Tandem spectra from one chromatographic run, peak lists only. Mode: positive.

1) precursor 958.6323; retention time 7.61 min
607.3914 12
663.4528 100
680.4785 33
784.5800 5

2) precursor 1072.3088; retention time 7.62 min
221.0827 2
223.0619 1
266.9982 3
281.0508 7
297.0823 1
341.0177 8
355.0698 24
371.1014 22
415.0376 1
429.0886 16
445.1196 17
503.1062 8
519.1384 3
577.1259 2
799.1835 1
815.2142 1
1021.2342 1
1037.2701 17
1072.3066 100

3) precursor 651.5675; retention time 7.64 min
59.0617 15
356.2926 1
601.5375 3
633.6310 8
633.6586 2
651.5605 100

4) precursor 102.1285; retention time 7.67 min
60.0470 80
60.0830 25
102.1273 100

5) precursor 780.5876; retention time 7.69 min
389.3030 28
392.2892 12
512.3156 2
597.4831 3
639.5691 8
721.4758 3
780.5810 100

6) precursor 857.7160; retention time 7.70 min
184.0730 14
799.6631 100
857.7112 34

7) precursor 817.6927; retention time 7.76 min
184.0726 13
185.0762 5
186.0774 4
187.0824 1
626.5864 1
758.5703 1
759.5715 12
782.6655 1
787.6525 1
799.6583 1
799.6884 1
809.6460 1
810.6644 1
813.6896 1
814.6909 1
817.6915 100

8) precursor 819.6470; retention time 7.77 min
184.0731 72
364.3657 5
504.8534 5
586.5887 12
604.6066 24
606.6061 6
612.6002 17
630.6252 18
631.6140 9
636.6214 23
760.6177 54
761.5819 100
790.1107 28
790.6075 16

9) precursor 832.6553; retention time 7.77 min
184.0716 15
612.6005 4
652.6177 4
670.6281 8
773.4918 4
774.6333 89
832.6604 100

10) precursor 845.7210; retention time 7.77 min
184.0728 16
787.6678 100
845.7201 21

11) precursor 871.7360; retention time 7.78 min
184.0734 15
813.6830 100
871.7342 16

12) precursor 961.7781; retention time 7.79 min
184.0730 14
787.6679 100
961.7784 87

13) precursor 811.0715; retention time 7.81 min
184.0734 99
185.0754 5
626.5875 13
627.5861 61
628.5892 38
630.6217 5
652.6033 4
750.5799 13
751.5772 97
752.5803 100
776.5933 6
787.6689 29
792.6675 5
793.6750 14

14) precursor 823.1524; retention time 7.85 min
184.0730 67
185.0760 8
626.5833 12
627.5864 10
640.5939 15
652.5972 16
653.6016 9
750.5754 19
751.5773 20
763.5743 5
764.5828 45
776.5912 21
777.5935 22
809.6473 83
810.6517 100
811.6528 18
823.1558 36

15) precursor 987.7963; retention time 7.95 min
184.0734 15
813.6827 100
987.7958 89

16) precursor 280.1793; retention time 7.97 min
121.0283 5
122.0320 4
149.0237 100
150.0271 98
205.0854 6
206.0894 16

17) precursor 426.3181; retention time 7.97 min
162.9455 20
166.0636 2
184.0703 4
222.0174 10
262.2539 1
262.2699 3
264.2704 7
336.8561 1
409.3648 3
417.3154 12
417.8091 6
426.3198 100

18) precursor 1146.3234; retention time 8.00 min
221.0845 1
223.0628 1
266.9987 2
281.0522 5
297.0824 1
341.0190 6
355.0713 18
371.1025 17
415.0370 1
429.0896 16
445.1204 13
503.1084 6
519.1357 3
577.1266 1
651.1432 1
889.2314 1
1095.2607 1
1111.2915 17
1146.3264 100

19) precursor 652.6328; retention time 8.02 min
59.0629 8
263.2431 3
337.2717 2
339.2809 4
353.2811 3
355.2823 35
355.3315 2
379.2841 23
381.2962 5
407.3102 2
407.3237 7
435.3424 9
463.3821 2
465.3904 2
491.4088 2
519.4335 12
547.4651 6
547.4913 3
557.4712 2
575.5010 18
617.5115 3
617.5451 11
634.6052 2
634.6334 2
635.3726 3
652.6275 100

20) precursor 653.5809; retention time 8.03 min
59.0628 19
355.2841 8
356.2865 6
379.2754 3
380.2943 2
407.3206 2
408.3172 2
413.2785 1
435.3432 2
436.3509 1
520.4562 2
548.4609 2
548.4879 1
618.5489 4
618.5805 2
635.5939 1
636.5308 1
653.5724 100

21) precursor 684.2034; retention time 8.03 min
147.0650 2
207.0332 3
221.0828 5
266.9995 3
281.0525 3
295.1018 1
341.0176 20
355.0690 13
400.9858 2
429.0875 30
684.2020 100

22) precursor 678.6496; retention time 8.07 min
59.0626 8
133.0815 1
263.2373 1
335.2289 1
379.2835 5
381.2984 6
383.3151 1
489.3897 2
491.4104 1
517.4069 1
580.5430 2
601.5071 1
601.5251 3
602.5814 1
602.6034 1
643.5346 2
660.6415 1
661.4439 3
661.5335 1
661.5583 1
678.6505 100

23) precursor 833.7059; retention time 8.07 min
184.0725 15
640.6042 2
650.5191 2
650.5764 2
764.6001 2
774.5114 2
774.5629 4
774.6113 1
775.6263 1
775.6618 1
804.1124 1
823.6847 1
833.6965 100

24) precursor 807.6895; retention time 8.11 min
184.0729 4
600.6082 1
624.4880 1
624.5140 1
624.5709 4
624.6293 9
748.4899 3
748.6146 26
807.6857 100

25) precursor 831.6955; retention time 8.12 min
184.0717 12
633.6381 2
651.6424 18
668.6557 6
669.6544 42
831.6968 100

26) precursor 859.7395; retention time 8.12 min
184.0730 16
801.6821 100
859.7274 28

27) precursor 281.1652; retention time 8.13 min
121.0292 4
122.0307 5
149.0228 56
150.0266 78
151.0284 100
206.0897 8
207.0905 14
281.1651 17

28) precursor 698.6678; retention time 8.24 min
59.0622 10
88.1119 14
279.2340 2
282.2803 8
311.2811 2
369.3515 26
370.3522 2
370.3658 1
371.3524 2
425.3321 4
640.6424 2
663.5649 2
680.6306 5
698.6766 100

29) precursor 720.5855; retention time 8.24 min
184.0706 7
317.2118 8
369.3531 59
579.5370 100
605.5471 8
685.5447 17

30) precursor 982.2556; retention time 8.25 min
223.0581 1
266.9970 2
281.0537 4
297.0811 1
341.0169 5
355.0707 15
371.1022 17
429.0909 8
445.1199 12
503.1144 1
519.1362 2
808.5914 1
982.2585 100

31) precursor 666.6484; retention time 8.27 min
59.0625 4
264.2647 2
282.2786 2
311.2962 4
318.2967 2
337.2730 4
369.3340 6
630.6150 2
631.5623 34
648.6279 16
666.6410 100

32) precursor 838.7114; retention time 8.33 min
654.6158 9
655.6186 49
778.6053 12
779.6100 100

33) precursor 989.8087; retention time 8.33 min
184.0726 14
815.6998 100
989.8110 92

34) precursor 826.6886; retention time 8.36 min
184.0727 42
654.6135 12
767.6006 6
778.6063 26
779.6091 7
815.6983 100
816.7019 33

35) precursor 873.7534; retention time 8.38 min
184.0726 14
815.6990 100
873.7467 25

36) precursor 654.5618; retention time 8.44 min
264.2675 6
282.2785 7
300.2868 7
318.3036 5
355.2843 17
381.2972 13
383.3126 7
409.3331 5
437.3626 6
521.4538 6
549.4908 13
577.5177 6
618.6176 11
619.5654 8
636.6235 100
637.2976 5
654.5657 43

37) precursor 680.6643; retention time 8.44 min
59.0629 13
381.3018 7
383.3150 6
439.2069 4
495.2653 16
551.3270 18
604.6034 5
607.3914 26
663.4534 87
680.6648 100

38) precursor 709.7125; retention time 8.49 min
88.1125 25
236.2317 2
264.2608 1
604.5781 3
604.6010 10
622.6133 5
709.7102 100

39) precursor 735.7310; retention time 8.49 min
59.0629 1
88.1133 19
184.0748 7
264.2722 3
282.2799 2
339.2877 2
575.4481 1
630.5724 1
630.6205 22
648.6129 3
648.6375 4
718.5547 5
733.2194 2
735.7318 100

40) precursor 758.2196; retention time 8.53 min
147.0648 2
184.0724 9
207.0328 2
221.0837 3
266.9980 1
281.0505 17
295.1029 1
326.9653 2
341.0182 8
355.0678 5
415.0364 6
429.0877 9
503.1063 13
758.2206 100

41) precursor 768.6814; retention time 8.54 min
88.1124 13
184.0723 17
282.2829 4
310.3087 9
341.2993 1
361.2780 6
389.3101 5
523.3597 1
579.5206 2
626.4731 1
627.5336 8
627.5574 1
670.5978 1
708.4979 1
709.5012 1
750.5542 2
750.5705 1
751.5322 3
768.6791 100

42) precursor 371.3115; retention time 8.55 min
59.0635 100
83.0515 4
88.1131 12
101.0591 18
111.0431 42
129.0528 72
133.0988 5
147.0587 27
149.1344 5
162.1322 23
176.1522 18
197.1039 50
197.1207 6
223.0661 13
259.1968 14
285.1676 7
354.3346 50
354.3583 25
354.3764 13
356.2206 8

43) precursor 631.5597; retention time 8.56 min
250.2532 9
251.2570 12
262.2530 100
263.2567 83
264.2673 16
265.2701 20
280.2629 14
281.2697 8
368.3904 6
601.6020 6
601.6252 8
613.6121 53

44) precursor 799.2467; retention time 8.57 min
59.0623 3
149.0248 3
167.0318 2
184.0736 50
338.2817 3
391.2908 6
392.2937 16
521.4501 8
571.4825 4
599.5053 4
695.5634 3
781.6483 4
781.6992 6
782.5463 5
799.2455 100

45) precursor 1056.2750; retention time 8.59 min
266.9997 2
281.0528 3
297.0860 1
341.0185 4
355.0710 16
371.1005 17
415.0358 1
429.0883 9
445.1206 12
503.1023 1
519.1401 3
1056.2798 100

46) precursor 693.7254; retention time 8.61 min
88.1115 20
265.2551 4
301.1388 15
301.1515 5
302.1511 20
303.1379 8
303.1525 7
338.2713 12
396.3554 22
413.2626 26
413.2881 4
414.2682 56
415.2567 7
415.2766 43
578.5247 17
579.5382 97
606.5907 5
606.6212 17
630.6420 24
658.5875 100
675.6628 11
676.5593 5
676.5942 9
676.6640 7
693.7253 58

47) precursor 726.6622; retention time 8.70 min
59.0637 10
88.1117 56
147.1225 5
165.0890 11
236.2421 6
310.3181 8
335.1257 7
357.2012 14
358.2117 20
370.3440 18
371.3568 26
446.3792 6
453.3633 6
467.4023 15
495.4392 19
523.4617 20
579.5294 20
619.6277 6
620.6135 12
667.4528 7
667.4957 12
668.6254 20
685.4364 100
685.4825 10
691.5667 15
691.5973 9
708.6855 12
709.6031 35

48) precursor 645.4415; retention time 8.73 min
147.1149 1
279.2386 1
345.1673 1
369.3537 2
383.2173 1
401.2163 2
589.3642 1
589.3920 1
645.4407 100

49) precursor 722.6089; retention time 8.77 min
59.0623 12
161.1295 5
243.2076 6
319.2285 5
369.3527 100
370.3571 11
607.5589 14
663.4478 16
687.5724 14
705.4980 58
705.5553 4
722.6085 41

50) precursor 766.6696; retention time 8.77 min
88.1131 15
102.1294 3
184.0724 4
308.2939 2
369.3605 1
577.5112 3
579.5328 2
581.5411 6
625.5171 2
684.6122 1
707.5149 2
749.5018 1
764.0744 1
764.1253 1
764.2228 1
766.6667 100

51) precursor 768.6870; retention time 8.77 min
88.1134 76
102.1257 4
184.0715 61
282.2724 16
308.2868 9
310.3176 23
363.3000 6
370.3540 4
389.3091 26
467.3766 100
495.3858 14
495.4095 37
549.4835 15
551.4955 5
579.5306 80
627.5344 68
733.1038 6
751.5340 17

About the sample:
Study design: Untargeted lipidomics compares hepatic lipid profiles of wild type and knockout mice fed a high fat diet for 10 weeks. Each sample pooled liver tissue from three mice of the same group.
Method: QTOF positive mode
Run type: pooled QC
Title: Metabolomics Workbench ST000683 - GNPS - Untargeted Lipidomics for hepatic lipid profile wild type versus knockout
